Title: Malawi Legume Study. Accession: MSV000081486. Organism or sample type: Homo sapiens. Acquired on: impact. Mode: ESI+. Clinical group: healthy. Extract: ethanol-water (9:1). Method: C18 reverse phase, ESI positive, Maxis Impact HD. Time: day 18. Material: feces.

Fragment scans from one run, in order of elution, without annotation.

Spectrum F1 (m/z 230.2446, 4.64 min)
99.026  0.541; 102.970  0.784; 131.972  0.622; 156.989  0.514; 182.968  0.973
186.046  0.703; 188.876  0.486; 193.158  0.541; 204.014  0.811; 206.105  1.000
212.025  0.649; 212.237  0.541; 214.139  0.811; 215.091  0.568

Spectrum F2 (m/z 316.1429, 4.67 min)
83.084  0.120; 102.095  0.224; 121.088  0.176; 124.074  0.330; 149.058  0.715
180.102  1.000; 180.223  0.142; 181.107  0.209; 182.045  0.123; 222.043  0.265
224.060  0.142; 240.051  0.438; 251.025  0.117; 303.168  0.321

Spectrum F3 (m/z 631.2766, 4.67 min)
133.085  0.306; 180.107  0.204; 221.139  0.160; 222.041  0.221; 224.060  0.163
299.131  0.187; 345.107  0.156; 347.130  0.231; 365.134  0.412; 373.318  0.184
454.187  0.177; 459.350  0.146; 629.266  0.146; 631.275  1.000

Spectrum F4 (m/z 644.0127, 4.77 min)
133.088  0.098; 167.097  0.095; 255.905  0.103; 257.248  0.092; 267.132  0.090
339.031  0.090; 390.905  0.129; 444.934  0.090; 446.526  0.082; 510.031  0.087
562.445  0.095; 567.648  0.095; 577.543  0.090; 644.005  1.000

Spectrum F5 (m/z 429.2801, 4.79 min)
166.866  0.073; 238.937  0.073; 243.059  0.079; 271.205  0.094; 286.201  0.076
300.262  0.106; 349.173  0.082; 353.224  0.091; 359.021  0.088; 371.089  0.076
387.237  0.122; 397.968  0.082; 413.313  0.112; 429.278  1.000

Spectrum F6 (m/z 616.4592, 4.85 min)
243.942  0.587; 245.937  0.761; 246.920  0.574; 247.936  0.845; 287.947  0.536
288.929  0.419; 291.938  0.709; 329.954  0.400; 331.956  0.522; 393.972  0.723
413.229  0.432; 475.997  1.000; 540.003  0.471; 616.456  0.709

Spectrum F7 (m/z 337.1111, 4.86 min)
138.131  0.684; 174.144  1.000; 186.105  0.684; 227.147  0.737; 243.115  0.658
250.946  0.632; 289.174  0.789; 295.053  0.789; 304.033  0.763; 308.153  0.763
317.055  0.789; 329.673  0.711; 330.924  0.763; 335.295  0.684

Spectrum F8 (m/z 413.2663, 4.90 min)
133.066  0.088; 145.046  0.116; 184.075  0.088; 201.949  0.085; 220.066  0.110
271.226  0.289; 339.234  0.107; 357.917  0.110; 361.015  0.094; 394.219  0.107
411.158  0.097; 411.293  0.138; 411.327  0.088; 413.266  1.000

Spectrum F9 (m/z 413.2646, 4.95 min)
154.940  0.082; 162.105  0.096; 237.109  0.062; 263.031  0.062; 269.124  0.072
271.229  0.067; 272.227  0.072; 303.954  0.065; 305.118  0.067; 319.007  0.077
357.267  0.079; 371.172  0.082; 394.223  0.072; 413.268  1.000

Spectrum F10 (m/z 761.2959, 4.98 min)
241.133  0.128; 271.145  0.112; 299.138  0.925; 300.137  0.150; 301.149  0.140
436.105  0.112; 457.154  0.156; 475.171  1.000; 476.169  0.408; 555.074  0.112
582.380  0.134; 652.046  0.109; 652.901  0.125; 761.296  0.156

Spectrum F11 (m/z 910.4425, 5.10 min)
152.069  0.181; 188.092  0.111; 220.038  0.161; 299.257  0.489; 300.261  0.205
500.265  0.113; 518.246  0.154; 518.287  0.607; 519.294  0.402; 548.305  0.195
810.674  0.099; 863.191  0.133; 892.417  0.087; 910.445  1.000

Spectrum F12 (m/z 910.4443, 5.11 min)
140.076  0.123; 220.038  0.160; 299.261  0.697; 300.261  0.104; 349.111  0.084
500.280  0.111; 518.290  0.883; 519.290  0.264; 520.296  0.135; 548.309  0.127
566.334  0.082; 764.379  0.102; 892.415  0.125; 910.445  1.000

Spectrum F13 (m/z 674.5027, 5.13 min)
84.080  0.292; 89.058  0.292; 221.039  0.312; 240.968  0.292; 241.271  0.302
302.080  0.292; 337.205  0.344; 467.223  0.281; 535.726  0.292; 562.849  0.281
626.095  0.281; 628.972  0.302; 672.481  0.292; 674.495  1.000

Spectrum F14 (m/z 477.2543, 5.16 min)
395.231  0.105; 396.232  0.042; 413.232  0.210; 414.239  0.087; 415.272  0.055
431.245  0.388; 432.248  0.259; 440.242  0.051; 449.256  1.000; 450.262  0.266
451.263  0.045; 467.268  0.214; 468.273  0.109; 477.252  0.039

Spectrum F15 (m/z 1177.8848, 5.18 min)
175.148  0.016; 195.138  0.017; 215.179  0.017; 275.201  0.020; 339.269  0.031
357.279  1.000; 358.282  0.265; 359.285  0.030; 375.288  0.100; 376.293  0.024
393.300  0.016; 785.593  0.321; 786.596  0.165; 787.602  0.042

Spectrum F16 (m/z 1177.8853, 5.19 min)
175.148  0.021; 215.179  0.019; 275.202  0.026; 339.269  0.038; 357.279  1.000
358.282  0.253; 359.284  0.040; 375.290  0.085; 376.291  0.028; 393.298  0.021
767.579  0.016; 785.593  0.318; 786.598  0.136; 787.598  0.052

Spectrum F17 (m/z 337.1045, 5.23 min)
81.072  0.024; 125.093  0.025; 183.134  0.032; 197.077  0.025; 212.868  0.027
225.972  0.031; 228.086  0.028; 274.190  0.025; 305.102  0.026; 308.715  0.025
317.219  0.029; 321.256  0.114; 331.213  0.024; 337.104  1.000

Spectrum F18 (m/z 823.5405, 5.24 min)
395.230  0.096; 413.238  0.146; 414.243  0.111; 431.246  0.699; 432.250  0.164
437.200  0.121; 437.263  0.111; 449.171  0.094; 449.260  0.645; 450.264  0.113
467.274  0.299; 468.272  0.123; 627.389  0.205; 823.536  1.000

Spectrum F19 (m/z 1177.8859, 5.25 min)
195.138  0.020; 215.179  0.020; 221.154  0.017; 243.210  0.018; 339.268  0.051
357.279  1.000; 358.282  0.241; 359.286  0.038; 375.289  0.114; 376.292  0.033
767.583  0.016; 785.593  0.488; 786.597  0.221; 787.600  0.062

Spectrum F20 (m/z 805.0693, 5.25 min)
357.280  0.143; 358.282  0.040; 413.245  0.016; 415.281  1.000; 416.286  0.188
417.289  0.018; 431.246  0.021; 433.292  0.188; 434.296  0.045; 449.257  0.055
608.419  0.167; 608.922  0.119; 609.423  0.064; 609.925  0.027

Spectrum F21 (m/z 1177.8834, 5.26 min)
215.181  0.025; 247.169  0.018; 339.263  0.054; 340.274  0.025; 357.279  1.000
358.283  0.245; 359.284  0.032; 375.291  0.128; 376.291  0.049; 393.303  0.019
767.584  0.019; 785.591  0.509; 786.596  0.271; 787.608  0.063

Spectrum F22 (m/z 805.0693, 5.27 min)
357.278  0.096; 358.285  0.024; 413.269  0.077; 414.267  0.021; 415.282  1.000
416.286  0.198; 417.292  0.028; 431.246  0.050; 433.292  0.201; 434.292  0.051
449.261  0.040; 608.419  0.062; 608.919  0.057; 609.422  0.022

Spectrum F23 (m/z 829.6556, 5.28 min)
189.168  0.146; 215.182  0.153; 280.305  0.126; 357.280  1.000; 358.280  0.319
365.318  0.123; 373.274  0.196; 375.289  0.130; 383.335  0.412; 384.348  0.150
401.336  0.229; 449.265  0.123; 630.942  0.173; 795.861  0.123

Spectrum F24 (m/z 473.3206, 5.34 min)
80.950  0.474; 120.960  0.316; 147.048  0.358; 168.149  0.253; 198.118  0.347
270.970  0.284; 290.819  0.295; 297.250  0.358; 340.245  0.305; 343.990  0.358
387.804  0.316; 401.696  0.274; 456.358  0.274; 471.309  1.000

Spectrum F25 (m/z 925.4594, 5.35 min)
170.077  0.105; 188.091  0.138; 220.039  0.096; 313.272  1.000; 514.276  0.093
532.303  0.690; 533.306  0.320; 562.319  0.204; 778.402  0.150; 906.457  0.125
921.463  0.104; 922.022  0.095; 923.017  0.095; 925.462  0.677

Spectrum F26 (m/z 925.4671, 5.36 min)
122.055  0.099; 152.070  0.113; 188.093  0.096; 313.273  1.000; 314.279  0.277
514.287  0.111; 532.307  0.792; 533.307  0.276; 544.309  0.109; 562.314  0.086
580.334  0.106; 906.453  0.134; 922.005  0.166; 925.458  0.550

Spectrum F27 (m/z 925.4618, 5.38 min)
122.060  0.312; 140.067  0.117; 152.073  0.083; 188.095  0.107; 220.043  0.207
276.068  0.073; 313.275  0.888; 514.300  0.126; 532.303  1.000; 533.316  0.154
562.316  0.079; 906.466  0.079; 922.005  0.112; 925.473  0.197

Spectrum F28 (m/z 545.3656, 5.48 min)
167.092  0.096; 189.136  0.123; 251.115  0.106; 330.362  0.092; 381.191  0.130
392.043  0.099; 396.034  0.110; 428.986  0.089; 437.676  0.092; 473.271  0.089
489.949  0.099; 524.269  0.089; 543.322  0.092; 545.367  1.000

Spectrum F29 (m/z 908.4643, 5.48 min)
122.054  0.067; 140.074  0.102; 152.065  0.070; 220.036  0.168; 276.062  0.164
438.290  0.073; 516.309  0.715; 517.310  0.173; 518.321  0.101; 546.321  0.130
547.317  0.086; 564.340  0.070; 890.453  0.065; 908.465  1.000

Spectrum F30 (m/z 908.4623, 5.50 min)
122.060  0.359; 140.073  0.084; 152.071  0.171; 170.079  0.100; 220.036  0.337
276.064  0.189; 516.308  1.000; 517.309  0.239; 518.325  0.209; 546.312  0.160
547.327  0.080; 762.414  0.091; 890.469  0.084; 908.456  0.574

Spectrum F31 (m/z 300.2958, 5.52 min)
109.101  0.050; 119.083  0.033; 168.104  0.035; 185.003  0.034; 239.154  0.035
252.265  0.112; 264.245  0.054; 264.278  0.077; 266.078  0.037; 266.280  0.060
282.079  0.039; 282.282  1.000; 283.282  0.398; 284.287  0.097

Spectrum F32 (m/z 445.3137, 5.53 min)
101.069  0.067; 162.946  0.069; 266.077  0.067; 298.995  0.069; 324.289  0.094
356.205  0.059; 401.056  0.077; 410.315  0.103; 411.335  0.084; 413.259  0.067
426.493  0.073; 428.338  0.107; 437.188  0.086; 445.315  1.000

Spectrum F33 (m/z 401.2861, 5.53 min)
80.055  0.075; 85.025  0.052; 128.013  0.052; 133.966  0.054; 152.052  0.109
164.984  0.057; 210.916  0.048; 267.988  0.048; 310.988  0.068; 311.085  0.054
358.275  0.048; 367.003  0.066; 399.311  0.152; 401.287  1.000

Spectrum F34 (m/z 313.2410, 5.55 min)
86.058  0.222; 105.031  0.205; 117.074  0.342; 120.080  0.222; 135.117  0.239
149.057  1.000; 186.921  0.214; 191.107  0.179; 228.057  0.179; 259.897  0.197
266.906  0.299; 268.304  0.162; 306.924  0.239; 311.248  0.231

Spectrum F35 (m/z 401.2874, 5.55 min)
132.011  0.070; 133.060  0.102; 149.053  0.070; 174.134  0.089; 174.977  0.070
175.977  0.072; 214.988  0.070; 318.655  0.102; 334.941  0.094; 350.848  0.078
359.252  0.070; 393.988  0.091; 399.309  0.102; 401.288  1.000

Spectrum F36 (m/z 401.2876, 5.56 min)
95.093  0.044; 191.173  0.047; 195.144  0.041; 227.073  0.041; 279.960  0.047
296.982  0.058; 355.231  0.038; 355.344  0.058; 357.056  0.041; 362.139  0.038
373.012  0.038; 399.078  0.046; 399.304  0.110; 401.290  1.000

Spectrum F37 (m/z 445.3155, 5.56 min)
165.082  0.078; 181.002  0.078; 223.004  0.075; 313.158  0.080; 327.296  0.075
366.945  0.085; 369.245  0.098; 380.342  0.078; 410.037  0.126; 419.023  0.080
428.336  0.244; 435.489  0.083; 440.971  0.090; 445.313  1.000

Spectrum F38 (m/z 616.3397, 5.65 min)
140.073  0.406; 188.092  0.492; 289.941  0.559; 311.951  0.386; 313.277  0.650
314.276  0.386; 331.953  0.406; 349.965  0.416; 351.957  0.431; 393.970  0.650
413.977  0.492; 532.302  0.492; 540.007  0.589; 616.348  1.000

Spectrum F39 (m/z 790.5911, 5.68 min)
117.092  0.543; 129.069  0.252; 152.071  0.311; 159.001  0.252; 175.902  0.291
184.073  0.330; 188.090  0.272; 235.019  0.252; 365.164  0.369; 458.259  0.252
604.985  0.369; 711.305  0.252; 770.413  0.281; 790.581  1.000

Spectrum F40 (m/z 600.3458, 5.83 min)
122.059  0.197; 123.041  0.112; 133.092  0.090; 188.091  0.260; 341.307  1.000
342.310  0.156; 516.311  0.209; 546.318  0.126; 547.313  0.129; 564.328  0.175
565.341  0.119; 582.337  0.158; 583.335  0.195; 600.353  0.182

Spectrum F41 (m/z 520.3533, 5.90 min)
86.095  0.116; 104.109  0.597; 125.000  0.139; 146.982  0.093; 184.072  1.000
186.083  0.074; 190.965  0.093; 213.052  0.072; 219.027  0.084; 245.043  0.084
248.012  0.084; 277.018  0.095; 425.177  0.102; 518.312  0.093

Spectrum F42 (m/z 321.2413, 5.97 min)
122.107  0.052; 175.145  0.078; 215.125  0.080; 240.093  0.055; 246.924  0.078
253.307  0.065; 260.127  0.083; 261.188  0.057; 263.241  0.107; 264.280  0.052
281.240  0.055; 318.667  0.057; 319.210  0.068; 321.239  1.000

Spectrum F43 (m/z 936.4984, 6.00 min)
122.060  0.094; 134.061  0.219; 152.072  0.094; 220.037  0.203; 448.303  0.102
544.342  1.000; 545.216  0.094; 545.348  0.466; 546.352  0.227; 574.350  0.242
756.456  0.094; 772.422  0.161; 919.494  0.122; 936.490  0.630

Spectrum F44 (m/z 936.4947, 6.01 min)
122.061  0.118; 152.072  0.103; 220.038  0.164; 276.063  0.164; 292.911  0.068
440.067  0.071; 440.272  0.066; 466.335  0.128; 544.342  1.000; 545.345  0.296
574.349  0.175; 691.431  0.075; 910.531  0.078; 936.496  0.660

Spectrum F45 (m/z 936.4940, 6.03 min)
122.061  0.227; 140.070  0.092; 152.067  0.054; 188.093  0.066; 220.037  0.181
243.268  0.054; 276.065  0.177; 544.341  0.626; 545.348  0.367; 546.357  0.211
574.357  0.143; 790.436  0.054; 918.492  0.086; 936.501  1.000

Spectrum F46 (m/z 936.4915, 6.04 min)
122.060  0.176; 134.063  0.156; 188.097  0.285; 220.037  0.113; 256.849  0.101
276.061  0.136; 306.077  0.086; 544.339  1.000; 545.340  0.305; 546.351  0.237
574.345  0.360; 575.351  0.103; 919.484  0.108; 936.489  0.869

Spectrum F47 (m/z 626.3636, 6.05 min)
188.091  0.048; 247.926  0.053; 339.292  0.038; 449.224  0.041; 456.986  0.041
542.318  0.054; 559.011  0.048; 572.333  0.096; 622.038  0.044; 623.033  1.000
623.312  0.102; 623.996  0.061; 624.040  0.222; 626.370  0.097

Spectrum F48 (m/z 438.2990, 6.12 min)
95.088  0.237; 98.059  0.080; 123.041  0.072; 266.285  0.343; 284.291  0.186
285.300  0.094; 299.209  0.080; 337.263  0.087; 339.174  0.072; 356.179  0.077
364.278  0.080; 395.083  0.072; 434.274  0.087; 438.302  1.000

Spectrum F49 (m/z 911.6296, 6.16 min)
183.151  0.056; 184.073  0.114; 286.988  0.052; 293.197  0.052; 313.276  0.092
388.117  0.056; 404.924  0.058; 459.246  0.092; 496.344  0.084; 518.311  0.124
702.660  0.058; 857.051  0.066; 907.668  0.054; 911.632  1.000

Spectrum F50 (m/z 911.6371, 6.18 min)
104.107  0.448; 162.945  0.076; 167.038  0.091; 215.165  0.094; 478.338  0.131
518.176  0.091; 518.316  0.165; 519.323  0.116; 576.288  0.079; 712.965  0.082
778.923  0.085; 893.040  0.094; 909.360  0.101; 911.627  1.000

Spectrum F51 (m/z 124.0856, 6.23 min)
84.960  0.041; 120.023  0.065; 124.085  1.000

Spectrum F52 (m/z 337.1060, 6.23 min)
85.102  0.043; 122.035  0.062; 188.936  0.053; 200.027  0.055; 222.151  0.039
257.081  0.039; 275.129  0.041; 285.117  0.045; 305.171  0.060; 318.050  0.062
319.132  0.066; 320.000  0.064; 329.177  0.049; 337.104  1.000

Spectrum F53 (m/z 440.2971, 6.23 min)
142.024  0.090; 155.014  0.043; 198.071  0.032; 266.285  0.765; 267.288  0.255
284.297  0.120; 285.293  0.042; 299.255  0.073; 364.257  0.083; 420.294  0.121
438.232  0.051; 438.299  1.000; 438.491  0.037; 440.300  0.047

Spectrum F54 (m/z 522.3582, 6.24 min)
104.109  0.091; 166.061  0.123; 175.956  0.101; 184.074  1.000; 210.973  0.086
250.163  0.101; 341.309  0.207; 354.309  0.106; 421.267  0.101; 460.252  0.368
519.276  0.101; 519.328  0.210; 520.333  0.203; 522.361  0.652

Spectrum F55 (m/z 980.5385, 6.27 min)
142.027  0.105; 149.132  0.062; 181.090  0.062; 220.036  1.000; 250.050  0.125
251.043  0.055; 369.356  0.109; 448.121  0.199; 544.366  0.057; 588.377  0.082
596.196  0.066; 612.198  0.097; 834.474  0.068; 980.531  0.296

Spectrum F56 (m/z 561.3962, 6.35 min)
104.109  0.088; 140.071  0.108; 141.068  0.075; 156.013  0.080; 230.997  0.075
268.080  0.131; 363.076  0.075; 373.235  0.082; 377.233  0.072; 413.284  0.085
474.571  0.080; 558.361  0.095; 559.331  0.150; 561.395  1.000

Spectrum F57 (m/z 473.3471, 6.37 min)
108.083  0.035; 137.098  0.037; 175.137  0.064; 179.143  0.037; 217.078  0.032
223.173  0.037; 242.933  0.041; 299.142  0.050; 299.266  0.122; 424.137  0.033
428.743  0.038; 443.298  0.042; 471.309  0.038; 473.346  1.000

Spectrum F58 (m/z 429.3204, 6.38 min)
90.976  0.045; 121.104  0.040; 177.005  0.037; 269.919  0.039; 273.082  0.058
311.227  0.039; 335.198  0.037; 357.286  0.051; 371.212  0.037; 375.291  0.039
409.270  0.043; 427.171  0.040; 427.366  0.195; 429.320  1.000

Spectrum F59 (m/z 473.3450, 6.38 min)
117.091  0.186; 137.107  0.064; 137.128  0.062; 265.156  0.075; 285.970  0.080
287.122  0.073; 299.263  0.120; 385.114  0.091; 420.077  0.078; 429.015  0.093
459.156  0.075; 469.467  0.080; 470.345  0.093; 473.342  1.000

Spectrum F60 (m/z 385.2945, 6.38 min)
82.042  0.062; 102.068  0.062; 129.092  0.052; 149.138  0.058; 232.176  0.049
254.202  0.056; 267.166  0.074; 277.213  0.056; 296.956  0.056; 297.861  0.052
320.027  0.095; 373.283  0.047; 383.282  0.070; 385.294  1.000

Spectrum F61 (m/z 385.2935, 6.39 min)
83.048  0.052; 95.082  0.063; 135.113  0.052; 183.046  0.052; 223.210  0.072
271.166  0.049; 286.985  0.058; 296.971  0.052; 311.232  0.061; 352.733  0.047
373.233  0.061; 383.172  0.056; 383.289  0.052; 385.296  1.000

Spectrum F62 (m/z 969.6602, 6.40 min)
104.103  0.068; 239.242  0.088; 284.757  0.074; 284.933  0.074; 309.135  0.068
465.349  0.082; 487.285  0.074; 508.232  0.088; 560.308  0.068; 585.376  0.114
639.303  0.080; 769.041  0.077; 830.600  0.068; 969.663  1.000

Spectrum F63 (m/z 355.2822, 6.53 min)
109.101  0.083; 135.086  0.086; 172.953  0.078; 184.073  0.128; 215.083  0.070
235.862  0.073; 262.069  0.076; 312.056  0.091; 312.171  0.065; 312.979  0.096
314.291  0.112; 331.293  0.094; 353.269  0.094; 355.285  1.000

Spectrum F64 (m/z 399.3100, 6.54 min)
85.027  0.159; 116.971  0.049; 133.971  0.055; 143.958  0.055; 181.975  0.051
275.206  0.047; 275.258  0.047; 309.302  0.051; 312.714  0.051; 317.180  0.047
341.275  0.063; 353.108  0.051; 381.757  0.084; 399.304  1.000

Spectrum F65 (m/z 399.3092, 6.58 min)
85.029  0.059; 134.043  0.030; 181.019  0.029; 281.183  0.028; 317.130  0.036
336.182  0.036; 336.372  0.040; 337.111  0.041; 339.986  0.037; 341.277  0.035
366.658  0.032; 371.103  0.033; 397.244  0.052; 399.307  1.000

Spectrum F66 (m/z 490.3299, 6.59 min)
123.118  0.058; 142.021  0.054; 243.210  0.071; 302.086  0.073; 318.323  0.116
319.307  0.066; 322.322  0.071; 331.170  0.060; 336.267  0.060; 447.250  0.062
487.365  1.000; 488.171  0.056; 488.362  0.640; 490.333  0.400

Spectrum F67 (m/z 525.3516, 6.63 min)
103.091  0.057; 104.110  0.108; 106.049  0.084; 133.085  0.057; 151.013  0.057
155.009  0.072; 173.004  0.057; 184.073  0.365; 215.145  0.061; 341.316  0.151
429.304  0.063; 522.359  0.365; 523.354  0.065; 525.353  1.000

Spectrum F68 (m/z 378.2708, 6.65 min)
85.098  0.183; 107.084  0.183; 115.963  0.154; 133.098  0.213; 149.107  0.278
187.146  0.177; 244.033  0.231; 287.132  0.166; 287.246  0.225; 342.168  0.177
344.287  0.183; 359.354  0.290; 368.249  0.166; 378.267  1.000

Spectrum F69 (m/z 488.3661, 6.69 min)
124.074  0.072; 162.109  0.074; 235.173  0.077; 299.246  0.092; 306.165  0.067
314.283  0.139; 355.216  0.062; 356.947  0.090; 366.165  0.067; 381.146  0.064
447.251  0.064; 454.927  0.100; 486.300  0.121; 488.366  1.000

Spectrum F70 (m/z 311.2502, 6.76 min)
136.042  0.068; 177.125  0.097; 189.048  0.062; 219.863  0.059; 229.091  0.094
253.110  0.059; 256.199  0.082; 267.208  0.059; 276.346  0.059; 291.201  0.156
297.165  0.068; 309.124  0.100; 309.194  0.068; 311.254  1.000

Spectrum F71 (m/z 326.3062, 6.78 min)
83.086  0.094; 95.083  0.186; 109.099  0.098; 125.131  0.094; 150.105  0.085
220.096  0.085; 224.032  0.104; 235.732  0.104; 244.958  0.088; 247.242  0.091
307.234  0.094; 307.259  0.104; 310.312  0.166; 326.309  1.000

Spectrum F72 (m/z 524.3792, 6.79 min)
89.059  0.063; 104.104  0.065; 106.048  0.074; 125.001  0.111; 155.011  0.040
184.073  1.000; 185.077  0.077; 247.055  0.040; 293.017  0.054; 308.172  0.041
341.302  0.055; 421.283  0.058; 508.321  0.040; 522.359  0.161

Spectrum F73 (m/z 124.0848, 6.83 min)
100.029  0.058; 124.086  1.000

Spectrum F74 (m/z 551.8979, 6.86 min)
109.097  0.456; 175.143  0.485; 184.076  1.000; 186.121  0.441; 244.168  0.529
273.052  0.676; 315.140  0.397; 395.289  0.412; 449.319  0.397; 460.264  0.471
477.097  0.412; 505.044  0.662; 547.293  0.397; 548.314  0.427

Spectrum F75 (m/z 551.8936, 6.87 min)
109.100  0.532; 117.092  1.000; 157.076  0.724; 158.963  0.575; 178.031  0.596
186.107  0.575; 186.122  0.553; 233.175  0.766; 321.835  0.553; 325.130  0.575
368.164  0.830; 382.344  0.745; 394.999  0.553; 509.256  0.617

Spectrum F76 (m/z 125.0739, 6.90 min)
83.061  0.221; 83.086  0.256; 84.961  0.279; 102.973  0.337; 125.077  1.000

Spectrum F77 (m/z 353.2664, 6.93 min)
102.040  0.063; 109.104  0.060; 125.135  0.076; 184.070  0.312; 197.059  0.112
256.258  0.066; 264.271  0.090; 293.210  0.071; 296.336  0.063; 322.143  0.068
331.311  0.156; 344.746  0.071; 349.316  0.071; 353.268  1.000

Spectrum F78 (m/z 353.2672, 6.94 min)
83.087  0.070; 97.067  0.070; 109.100  0.089; 115.055  0.054; 123.039  0.076
135.121  0.104; 138.126  0.057; 184.075  0.127; 253.975  0.066; 256.148  0.079
264.268  0.120; 264.293  0.070; 331.304  0.120; 353.268  1.000

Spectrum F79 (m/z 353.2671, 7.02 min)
90.057  0.032; 109.075  0.035; 184.072  0.131; 189.117  0.035; 198.084  0.032
238.937  0.037; 264.266  0.095; 265.276  0.054; 298.054  0.033; 303.102  0.033
331.303  0.089; 333.305  0.029; 351.234  0.089; 353.268  1.000

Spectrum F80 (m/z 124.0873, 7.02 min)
123.090  0.117; 123.962  0.047; 124.035  0.068; 124.087  1.000

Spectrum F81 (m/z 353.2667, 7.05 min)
97.099  0.036; 117.073  0.048; 135.090  0.038; 145.100  0.040; 151.001  0.043
167.141  0.038; 184.051  0.055; 184.073  0.148; 236.239  0.038; 264.267  0.116
287.182  0.045; 351.144  0.038; 351.228  0.098; 353.266  1.000

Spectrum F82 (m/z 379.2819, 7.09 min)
99.115  0.086; 113.134  0.072; 123.082  0.141; 191.061  0.066; 266.050  0.056
305.244  0.086; 321.256  0.079; 332.289  0.062; 343.313  0.072; 361.211  0.138
362.295  0.062; 375.763  0.092; 377.354  0.184; 379.280  1.000

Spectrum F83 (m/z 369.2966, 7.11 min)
124.086  0.045; 129.000  0.058; 161.130  0.065; 188.916  0.043; 197.052  0.055
310.144  0.060; 311.136  0.070; 328.926  0.058; 335.953  0.050; 337.262  0.055
367.134  0.095; 367.186  0.083; 367.281  0.075; 369.299  1.000

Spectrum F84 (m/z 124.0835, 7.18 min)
107.063  0.071; 122.038  0.067; 124.087  1.000

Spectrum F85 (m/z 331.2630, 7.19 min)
81.068  0.093; 120.089  0.096; 121.100  0.078; 125.977  0.081; 135.107  0.102
149.061  0.078; 157.066  0.108; 161.134  0.234; 169.103  0.075; 187.144  0.108
193.065  0.081; 211.145  0.117; 219.131  0.078; 331.266  1.000

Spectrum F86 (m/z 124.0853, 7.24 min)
83.061  0.047; 124.086  1.000

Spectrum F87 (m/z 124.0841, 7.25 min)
84.056  0.017; 107.060  0.017; 116.125  0.035; 116.969  0.016; 124.087  1.000

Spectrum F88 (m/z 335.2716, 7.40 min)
75.047  0.279; 93.054  0.593; 112.996  0.267; 121.103  0.442; 150.057  0.314
167.025  0.453; 172.111  0.221; 185.120  0.314; 196.142  1.000; 204.072  0.326
210.972  0.326; 215.142  0.477; 319.066  0.221; 333.199  0.628

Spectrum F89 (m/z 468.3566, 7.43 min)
87.059  0.038; 136.014  0.039; 142.026  0.066; 155.012  0.045; 156.012  0.046
198.058  0.067; 294.316  0.346; 295.319  0.168; 312.324  0.177; 335.217  0.039
392.293  0.087; 448.310  0.086; 466.328  1.000; 468.360  0.040

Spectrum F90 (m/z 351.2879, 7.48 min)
102.089  0.088; 125.002  0.107; 149.058  0.059; 184.069  0.238; 199.005  0.104
231.044  0.065; 251.030  0.062; 292.263  0.062; 313.288  0.065; 331.298  0.127
349.158  0.085; 349.190  0.121; 349.361  0.072; 351.290  1.000

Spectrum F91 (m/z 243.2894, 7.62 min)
137.093  0.788; 139.981  0.909; 145.980  1.000; 185.890  0.515; 198.074  0.697
216.147  0.758
